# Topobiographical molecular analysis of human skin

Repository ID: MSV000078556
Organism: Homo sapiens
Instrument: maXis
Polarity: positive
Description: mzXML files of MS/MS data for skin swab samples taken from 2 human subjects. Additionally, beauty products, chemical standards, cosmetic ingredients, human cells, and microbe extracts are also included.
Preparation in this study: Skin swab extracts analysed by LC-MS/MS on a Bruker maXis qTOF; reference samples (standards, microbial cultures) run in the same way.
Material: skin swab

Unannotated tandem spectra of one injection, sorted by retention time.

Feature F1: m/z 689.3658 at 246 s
mz	601.247	600.352	561.245	549.658	529.142	481.570	473.196	470.417	443.929	435.201	434.219	365.186	341.221	263.137	217.135	197.118	156.075	155.070	147.096	131.089	128.074	91.056
rel. int.	100	46	57	42	48	49	49	45	43	70	45	67	43	49	48	40	43	51	42	42	43	45

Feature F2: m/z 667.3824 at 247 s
mz	650.309	649.306	605.285	561.261	561.251	539.276	477.236	434.211	433.205	389.178	353.234	345.158	337.104	324.178	323.170	261.136	218.109	217.106	173.081	155.070	127.075	111.044
rel. int.	24	48	12	21	15	10	14	17	100	17	9	18	11	12	35	14	9	49	39	66	13	26

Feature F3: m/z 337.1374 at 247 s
mz	330.678	323.215	322.158	259.172	254.022	249.064	239.969	223.127	211.064	205.095	189.086	177.095	175.145	173.101	158.051	155.109	139.072	136.106	127.070	125.061	117.047	105.068
rel. int.	60	51	49	49	49	53	53	44	53	100	47	47	47	51	65	58	51	47	47	56	60	44

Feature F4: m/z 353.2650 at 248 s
mz	351.212	351.162	347.676	346.701	338.202	337.171	307.214	295.092	291.161	291.107	259.201	253.119	235.135	212.972	202.046	197.122	169.989	153.022	140.073	137.131	121.104	105.070
rel. int.	100	74	28	30	29	28	28	34	29	35	28	29	28	26	29	26	31	28	29	29	29	30

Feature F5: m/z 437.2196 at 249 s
mz	435.269	434.270	400.259	377.153	340.179	336.221	314.012	307.176	277.109	276.091	275.087	258.107	254.174	242.088	239.127	219.071	188.088	177.087	165.091	147.116	130.076	106.048
rel. int.	100	21	13	31	15	17	13	17	15	13	22	13	13	15	13	12	16	12	12	15	15	13

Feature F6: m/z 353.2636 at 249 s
mz	351.213	346.076	336.135	333.213	322.122	309.232	251.159	249.086	238.160	237.145	233.060	203.113	201.151	197.018	179.106	177.121	167.101	163.072	149.095	145.099	135.122	115.057
rel. int.	100	26	28	28	24	24	26	25	24	23	24	24	25	24	25	24	25	47	22	22	22	23

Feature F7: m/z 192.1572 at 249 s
mz	177.084	176.091	167.090	161.057	160.074	151.073	147.116	139.988	136.110	135.118	120.051	119.049	118.069	115.053	114.899	107.091	105.034	100.078	92.060	91.054
rel. int.	5	5	5	6	8	6	6	6	6	4	16	100	5	5	6	6	18	8	5	19

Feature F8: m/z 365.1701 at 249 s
mz	363.221	346.183	311.274	309.253	307.120	293.214	286.141	275.117	267.272	265.212	263.069	254.158	248.180	210.830	207.136	206.133	169.083	167.069	127.108	120.095	117.004	91.058
rel. int.	100	45	47	49	66	77	43	40	42	38	43	42	38	40	47	40	45	40	47	45	38	55

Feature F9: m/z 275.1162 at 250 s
mz	267.080	259.159	250.120	249.102	242.125	237.209	228.132	215.848	213.047	209.044	191.104	182.059	173.096	164.112	163.109	159.082	149.136	145.101	141.068	137.093	129.057	107.048
rel. int.	50	45	55	45	43	48	52	64	45	50	64	60	50	52	100	48	52	76	48	45	55	48

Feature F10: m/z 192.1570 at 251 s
mz	180.092	173.130	167.975	165.053	161.057	155.105	151.146	147.123	144.970	143.044	140.014	139.988	135.116	123.043	120.054	119.050	117.073	108.087	105.036	100.080	94.857	91.054
rel. int.	7	6	7	6	11	14	6	7	6	6	8	6	15	7	18	100	7	6	10	5	5	13

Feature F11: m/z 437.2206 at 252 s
mz	435.270	418.144	378.160	377.155	348.087	328.178	317.132	271.131	270.086	245.136	236.143	236.075	235.134	235.086	226.083	221.085	208.070	203.152	181.083	175.113	132.827	129.032
rel. int.	81	14	17	100	13	15	32	12	13	12	20	14	33	14	15	13	12	13	12	20	13	13

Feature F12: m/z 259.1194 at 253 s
mz	257.188	245.145	227.068	225.163	222.124	213.160	205.121	197.080	182.088	180.090	177.164	171.033	164.109	164.081	164.061	163.074	147.077	139.110	132.056	131.080	125.092	106.038
rel. int.	74	51	38	45	47	38	43	51	38	40	41	38	43	77	41	100	49	55	41	38	43	43

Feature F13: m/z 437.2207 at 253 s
mz	435.274	435.231	435.218	435.202	417.236	378.165	377.156	360.161	344.137	317.139	297.112	257.076	246.147	245.136	237.053	235.135	171.102	144.112	142.079	135.078	128.059	105.070
rel. int.	42	17	18	21	25	28	100	13	12	26	12	13	17	14	12	31	13	13	14	14	15	12

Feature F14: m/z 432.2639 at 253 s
mz	416.235	415.230	399.221	398.228	397.222	297.163	295.155	246.143	245.139	236.140	235.131	228.128	227.128	201.078	191.069	189.110	175.115	171.102	135.079	128.064	125.098	107.086
rel. int.	19	60	5	7	34	5	17	21	100	5	24	11	70	4	4	6	6	9	5	4	6	6

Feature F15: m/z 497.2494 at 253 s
mz	444.248	441.269	425.302	337.100	305.252	304.107	301.104	299.144	286.182	263.125	262.113	261.109	260.100	259.094	241.167	239.123	211.107	207.142	187.151	125.097	93.070	92.060
rel. int.	5	5	7	6	5	6	7	5	5	5	16	100	19	74	5	5	5	5	5	9	5	8

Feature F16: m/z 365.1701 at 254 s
mz	363.210	347.261	341.089	307.124	293.136	285.194	278.126	269.144	263.072	260.175	250.170	236.096	223.136	195.103	177.111	167.068	164.964	161.017	151.114	141.070	135.099	97.064
rel. int.	100	53	49	43	47	45	59	47	45	53	45	53	53	45	47	92	45	53	43	43	45	53

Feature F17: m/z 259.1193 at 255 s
mz	252.124	236.102	229.071	227.143	227.051	225.092	211.168	207.151	193.122	186.065	175.090	174.866	165.092	164.078	163.078	146.097	137.093	137.063	131.053	129.055	107.085	106.036
rel. int.	25	39	25	29	26	29	25	27	27	31	31	27	29	100	49	27	26	30	31	25	26	26

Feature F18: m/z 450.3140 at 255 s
mz	433.259	416.234	415.233	399.202	398.216	397.221	309.169	267.161	246.141	245.137	239.122	233.156	233.079	228.131	227.129	208.103	183.039	171.099	125.095	107.084	97.101	91.055
rel. int.	6	12	43	3	5	23	5	5	5	100	4	5	10	6	43	3	3	5	5	5	3	3

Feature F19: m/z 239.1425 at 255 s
mz	231.061	229.065	211.084	208.073	203.119	199.041	198.089	197.049	191.143	183.085	181.121	170.070	164.077	163.076	150.060	149.012	147.067	113.965	109.069	105.033	103.911	93.070
rel. int.	5	5	6	5	5	5	4	5	4	6	6	4	21	100	5	4	5	5	4	59	5	5

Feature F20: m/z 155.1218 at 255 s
mz	153.087	142.064	139.077	137.097	129.019	126.155	126.102	117.068	110.105	109.102	109.065	107.084	107.033	105.034	97.032	95.085	95.047	93.073
rel. int.	4	3	3	21	3	3	4	3	12	100	5	4	3	4	3	7	3	4

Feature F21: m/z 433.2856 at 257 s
mz	417.235	416.236	415.233	398.227	397.223	246.142	245.139	228.131	227.128	189.114	171.102
rel. int.	4	23	85	5	25	11	48	12	100	5	4

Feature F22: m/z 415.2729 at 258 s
mz	399.227	397.226	387.138	379.240	332.217	267.142	261.109	246.145	235.130	228.134	227.129	219.171	209.113	199.136	189.112	181.050	175.111	174.070	172.103	171.101	134.946	125.097
rel. int.	9	22	10	12	9	10	32	9	18	12	100	9	9	10	24	9	13	10	10	37	9	17

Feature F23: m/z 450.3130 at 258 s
mz	448.244	447.235	433.203	418.246	417.291	417.238	416.234	415.231	397.222	296.095	246.139	245.138	228.131	227.128	209.044	189.111	183.105	171.100	135.079	125.097	109.100	107.086
rel. int.	5	7	5	5	5	10	28	100	28	5	11	58	15	62	5	7	8	15	7	15	9	9

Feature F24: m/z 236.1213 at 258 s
mz	234.081	228.060	226.047	225.086	223.103	209.049	200.914	179.077	178.995	175.077	171.098	171.030	163.075	160.991	153.091	153.022	139.037	125.135	125.095	117.090	105.033	95.084
rel. int.	35	13	7	12	6	21	8	7	7	6	7	7	100	6	7	10	6	6	11	12	50	6

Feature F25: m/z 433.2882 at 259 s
mz	416.237	415.230	398.228	397.224	397.123	359.671	313.087	265.085	261.146	259.114	255.119	246.138	245.138	228.132	227.128	223.050	217.109	193.164	189.112	171.104	125.100	123.081
rel. int.	32	100	8	36	7	7	8	8	7	9	7	9	55	24	75	7	9	8	14	10	15	7

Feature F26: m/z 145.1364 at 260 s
mz	143.106	127.108	123.042	117.089	115.076	109.100	107.087	105.074	104.075	103.076	101.949
rel. int.	11	9	13	77	38	20	10	11	9	100	13

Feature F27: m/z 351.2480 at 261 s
mz	349.198	312.215	285.080	277.134	267.158	229.074	218.130	209.122	206.099	203.090	202.094	193.091	192.115	185.110	184.121	171.121	149.027	141.087	139.108	131.091	116.038	99.044
rel. int.	100	56	30	34	32	30	32	36	32	36	34	32	30	36	30	30	33	32	34	38	40	36

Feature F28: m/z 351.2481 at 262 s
mz	349.196	347.183	343.142	313.294	285.191	275.028	240.100	235.133	233.795	233.051	229.155	222.098	202.114	197.077	196.138	177.082	153.020	143.097	135.119	135.080	127.068	105.033
rel. int.	100	32	32	35	33	33	33	33	42	30	33	39	36	35	36	35	30	30	39	35	33	30

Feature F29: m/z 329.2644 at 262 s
mz	312.226	311.222	295.227	294.210	293.213	276.205	275.198	177.128	173.119	171.096	167.107	163.115	161.095	157.122	155.110	151.110	149.060	139.113	137.093	125.100	121.101	105.032
rel. int.	18	33	13	16	100	13	46	16	21	17	11	14	21	49	44	33	92	33	13	17	13	21

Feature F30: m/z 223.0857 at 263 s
mz	209.015	208.031	207.146	207.032	203.110	195.000	192.098	191.000	189.018	175.979	168.104	163.072	156.018	155.106	155.023	152.062	149.093	139.035	135.039	118.997	115.003	88.088
rel. int.	35	16	8	100	8	13	9	16	15	9	8	10	9	8	8	9	13	8	9	19	8	8

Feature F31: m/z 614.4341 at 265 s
mz	481.282	457.271	435.279	412.977	369.255	365.159	325.111	279.042	273.242	256.233	255.231	237.223	191.042	165.058	163.061	160.991	152.904	140.080	137.091	133.095	127.040	123.042
rel. int.	6	10	6	5	7	5	15	5	11	17	100	12	5	6	34	5	5	5	5	5	10	5

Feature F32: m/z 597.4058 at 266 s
mz	595.338	588.211	413.215	387.223	380.213	367.138	337.109	325.115	321.138	306.170	273.242	262.148	258.235	257.162	256.229	255.232	237.221	219.209	163.080	163.059	149.128	137.026
rel. int.	11	9	8	8	10	8	8	16	9	8	14	8	8	8	15	100	13	8	13	12	8	9

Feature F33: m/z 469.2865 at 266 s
mz	467.262	467.228	453.284	397.293	390.749	321.209	301.139	295.151	262.113	261.109	259.092	249.149	233.082	227.128	207.096	172.109	171.106	149.067	141.092	131.007	125.101	105.075
rel. int.	54	32	20	15	16	15	17	15	30	100	14	15	32	25	15	15	36	16	15	17	17	14

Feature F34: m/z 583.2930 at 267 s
mz	581.369	581.294	580.355	578.696	430.163	365.138	311.188	289.180	261.107	244.144	225.151	210.120	193.081	183.077	177.114	167.088	159.110	139.035	133.086	128.058	117.069	83.113
rel. int.	100	73	60	78	60	70	75	60	93	60	62	65	65	60	67	80	60	62	55	62	70	60

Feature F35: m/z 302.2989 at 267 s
mz	285.204	284.257	269.206	267.253	266.248	264.233	249.244	248.256	237.121	236.235	230.107	226.104	219.094	212.056	208.202	205.187	137.977	136.076	125.088	123.119	107.075	95.087
rel. int.	8	10	8	24	100	13	7	8	7	27	7	9	10	8	8	8	7	7	9	15	7	7

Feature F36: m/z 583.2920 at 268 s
mz	581.368	581.291	581.215	580.362	567.316	524.219	523.215	435.192	403.172	359.203	264.144	237.144	211.067	209.047	184.117	157.067	143.086	135.115	131.087	125.097	121.067	91.058
rel. int.	100	38	40	41	39	29	42	29	33	42	28	32	31	32	28	28	64	28	28	28	29	28

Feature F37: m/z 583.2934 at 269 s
mz	581.371	581.290	523.207	488.704	394.686	359.181	351.174	337.104	322.211	319.071	309.181	267.156	263.163	240.078	225.124	220.093	194.113	161.097	143.118	143.085	106.069	91.052
rel. int.	73	84	86	61	61	55	55	100	59	55	80	91	70	86	59	55	57	93	55	59	55	57

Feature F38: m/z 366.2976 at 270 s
mz	351.213	349.252	348.254	324.077	323.076	301.111	276.203	275.203	269.249	229.190	223.133	211.058	203.056	200.086	158.082	141.096	139.115	132.088	130.051	122.042	121.102	95.084
rel. int.	29	27	100	25	22	18	20	18	18	18	18	19	24	18	37	21	18	24	19	17	17	18

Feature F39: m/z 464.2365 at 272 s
mz	464.232	429.248	386.141	385.133	375.683	349.142	342.111	341.103	261.107	245.136	243.061	238.082	237.075	219.097	193.087	150.070	150.025	149.060	149.023	121.097	107.052	105.034
rel. int.	12	12	12	12	8	8	9	40	8	11	9	10	39	9	46	9	11	100	38	15	8	21

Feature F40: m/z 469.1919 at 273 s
mz	467.277	466.252	466.196	392.115	313.136	307.148	293.085	261.110	245.142	244.131	236.087	233.078	231.131	209.090	194.082	181.086	161.092	149.059	143.120	123.044	105.035	93.072
rel. int.	54	33	24	22	28	30	27	100	22	24	28	46	26	24	24	23	22	21	23	21	24	23

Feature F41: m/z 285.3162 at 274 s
mz	268.740	268.261	267.194	266.012	265.095	241.230	240.234	236.093	200.122	198.038	191.122	181.068	174.060	173.049	154.902	151.112	145.118	144.038	109.107	107.087	106.086	95.051
rel. int.	29	25	56	24	24	35	100	27	31	27	25	32	30	24	25	23	27	23	26	25	24	26

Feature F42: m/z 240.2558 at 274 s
mz	233.005	228.115	225.106	219.097	207.139	203.175	183.172	181.156	177.164	167.137	165.081	164.078	163.074	123.119	121.104	121.069	117.068	109.102	106.038	105.034	93.072	92.879
rel. int.	6	6	7	7	6	6	16	6	8	7	6	17	100	6	6	6	7	6	7	38	6	6

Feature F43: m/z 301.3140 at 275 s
mz	299.258	299.182	294.919	290.117	276.160	271.118	261.107	255.110	254.251	250.180	241.234	240.232	213.126	210.192	193.095	181.118	157.127	131.089	121.099	116.036	113.059	91.061
rel. int.	5	8	5	5	5	5	5	8	7	5	23	100	6	6	5	5	5	8	10	5	5	6

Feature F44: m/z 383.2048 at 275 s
mz	381.223	381.187	335.152	324.148	323.146	321.165	304.953	286.138	281.165	261.103	219.091	211.093	193.158	191.149	177.095	167.075	166.154	149.093	133.038	127.106	121.100	109.065
rel. int.	51	50	34	36	100	41	43	32	43	38	30	30	31	31	31	32	31	32	30	35	68	30

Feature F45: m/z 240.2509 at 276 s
mz	223.207	223.174	218.104	212.085	204.106	192.090	192.071	183.034	181.086	165.088	164.079	163.075	147.007	109.995	109.100	108.089	105.068	105.034	101.059
rel. int.	6	7	6	6	6	6	6	7	6	6	20	100	7	6	4	6	6	43	7

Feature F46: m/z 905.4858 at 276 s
mz	903.483	903.437	884.997	836.221	806.126	717.942	690.114	680.319	671.314	671.273	607.085	573.814	566.370	525.321	457.275	383.870	382.154	371.142	273.109	154.074	135.082	109.065
rel. int.	82	82	76	79	88	82	76	79	94	91	100	79	79	91	73	76	73	76	76	79	79	91

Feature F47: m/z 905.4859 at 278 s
mz	807.945	794.794	759.341	694.430	654.823	601.256	581.776	578.228	543.244	538.975	455.088	361.230	335.130	293.139	279.208	211.153	183.090	151.072	143.068	121.108	111.082	109.989
rel. int.	71	76	86	62	69	76	79	88	64	64	71	74	69	74	64	67	62	60	100	64	60	62

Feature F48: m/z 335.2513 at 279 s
mz	333.173	319.188	318.170	317.208	314.094	310.117	297.990	277.076	252.105	251.127	236.111	223.097	175.100	165.089	163.113	160.989	153.084	150.063	149.127	149.060	123.117	111.082
rel. int.	34	34	22	26	20	19	22	19	24	25	21	21	21	20	19	22	21	48	19	100	18	20

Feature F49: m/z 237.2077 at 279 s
mz	235.184	207.056	206.093	201.058	199.069	195.097	195.059	187.116	181.166	181.081	179.106	177.124	176.099	175.111	164.078	163.077	162.932	155.110	143.106	119.049	116.999	105.033
rel. int.	6	6	8	8	8	8	7	9	7	8	6	7	7	6	19	100	8	7	8	7	6	40

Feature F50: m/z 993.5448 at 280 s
mz	893.410	872.472	795.750	779.393	700.395	689.313	681.398	650.308	627.362	625.700	544.254	514.652	409.228	340.998	319.188	295.691	249.152	215.142	158.098	133.100	127.084	105.071
rel. int.	64	62	62	85	62	100	64	77	67	62	62	62	67	69	64	59	59	62	67	67	69	64

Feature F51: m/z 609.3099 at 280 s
mz	607.322	607.284	553.329	551.226	549.228	387.170	374.197	356.015	338.102	279.228	269.247	227.054	198.086	169.099	164.059	160.110	144.088	125.095	123.079	119.084	109.066	95.089
rel. int.	37	30	26	26	34	39	27	26	30	29	100	42	27	39	27	26	34	26	29	25	26	25

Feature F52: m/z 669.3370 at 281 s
mz	667.366	531.867	531.120	529.320	528.246	518.525	416.946	371.195	353.192	339.673	325.203	235.797	222.922	207.071	205.007	170.973	170.112	159.100	157.100	143.084	135.115	119.083
rel. int.	100	43	48	45	57	47	47	42	43	43	42	42	42	43	55	42	40	45	67	47	43	48

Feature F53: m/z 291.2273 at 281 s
mz	289.178	276.195	274.193	273.187	272.226	272.183	268.147	214.050	208.088	199.092	193.118	187.148	163.110	163.080	151.111	151.076	148.123	137.096	118.971	105.033	101.948	100.074
rel. int.	10	13	11	100	7	7	8	7	8	8	7	8	8	7	7	7	7	7	8	7	7	8

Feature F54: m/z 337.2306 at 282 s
mz	335.219	319.197	311.053	298.103	296.047	281.062	254.038	247.110	239.171	235.114	223.103	177.129	151.066	149.061	143.099	141.019	137.033	130.119	119.086	116.064	104.057	91.054
rel. int.	100	20	20	21	26	18	18	19	20	30	19	17	17	21	21	22	18	18	18	18	17	18

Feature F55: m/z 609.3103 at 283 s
mz	607.309	606.398	571.316	488.252	484.074	457.352	421.143	379.221	365.129	337.107	335.228	287.171	267.161	247.170	160.992	152.079	129.071	121.063	117.088	112.093	101.093	93.062
rel. int.	88	76	63	61	61	68	61	61	61	90	63	100	93	66	61	61	59	61	63	61	63	66

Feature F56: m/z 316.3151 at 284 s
mz	298.275	295.076	283.685	282.180	281.264	280.263	280.154	250.253	232.193	227.110	221.153	214.242	214.220	205.093	204.092	149.059	140.120	125.097	108.095	106.039	105.034	104.939
rel. int.	19	8	8	8	40	87	9	12	8	19	8	9	8	8	8	100	9	8	9	15	34	9

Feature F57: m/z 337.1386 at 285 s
mz	335.220	335.183	335.146	319.184	314.090	309.147	303.227	303.192	292.684	292.160	276.101	275.200	267.123	247.139	222.104	206.108	193.053	181.089	149.064	108.916	105.072	105.031
rel. int.	100	35	29	44	39	29	27	51	30	30	34	27	32	30	27	27	27	38	30	34	27	51

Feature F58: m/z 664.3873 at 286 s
mz	662.380	656.539	650.303	649.304	645.342	627.342	599.345	587.258	527.249	500.168	475.251	467.229	457.240	415.227	407.208	347.185	337.107	287.168	210.146	157.105	155.070	135.119
rel. int.	28	21	51	100	29	26	26	36	72	21	26	20	44	23	33	32	53	50	26	29	96	31

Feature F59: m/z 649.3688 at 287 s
mz	606.278	605.279	477.233	433.206	337.104	261.131	219.097	218.106	217.106	174.086	173.079	156.073	155.070	137.060	127.074	113.060	111.044
rel. int.	6	12	3	4	7	3	4	5	22	5	18	7	100	6	11	8	27

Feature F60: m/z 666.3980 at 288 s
mz	651.311	650.309	649.306	606.271	455.542	344.131	321.205	217.107	174.086	173.081	157.076	156.074	155.071	127.074	125.059	113.059	112.050	111.044	101.061
rel. int.	11	38	100	3	3	5	3	13	3	18	3	12	72	8	3	4	4	13	5

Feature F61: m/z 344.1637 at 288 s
mz	338.180	327.217	312.169	273.060	261.098	252.081	251.079	237.090	229.083	222.095	211.099	203.085	181.060	179.149	168.017	164.075	163.076	155.066	133.098	127.074	105.034	94.938
rel. int.	9	12	8	11	9	8	35	8	8	8	10	8	8	8	8	16	100	18	9	10	26	8

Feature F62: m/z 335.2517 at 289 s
mz	333.198	333.153	319.183	317.213	301.170	295.191	263.796	248.080	241.118	239.970	231.088	223.100	209.156	200.148	193.158	180.971	179.096	150.063	149.063	121.065	119.084	103.052
rel. int.	93	71	39	39	37	37	41	39	37	39	36	39	39	39	36	56	37	86	100	36	42	36

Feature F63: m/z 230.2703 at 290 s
mz	228.223	216.018	212.235	206.133	206.073	200.151	189.074	187.837	179.138	173.085	155.098	154.099	150.060	149.058	139.157	134.109	131.131	130.124	122.066	113.968	105.034	99.046
rel. int.	21	18	30	24	19	17	17	22	19	24	19	18	18	100	23	18	20	40	20	18	19	22
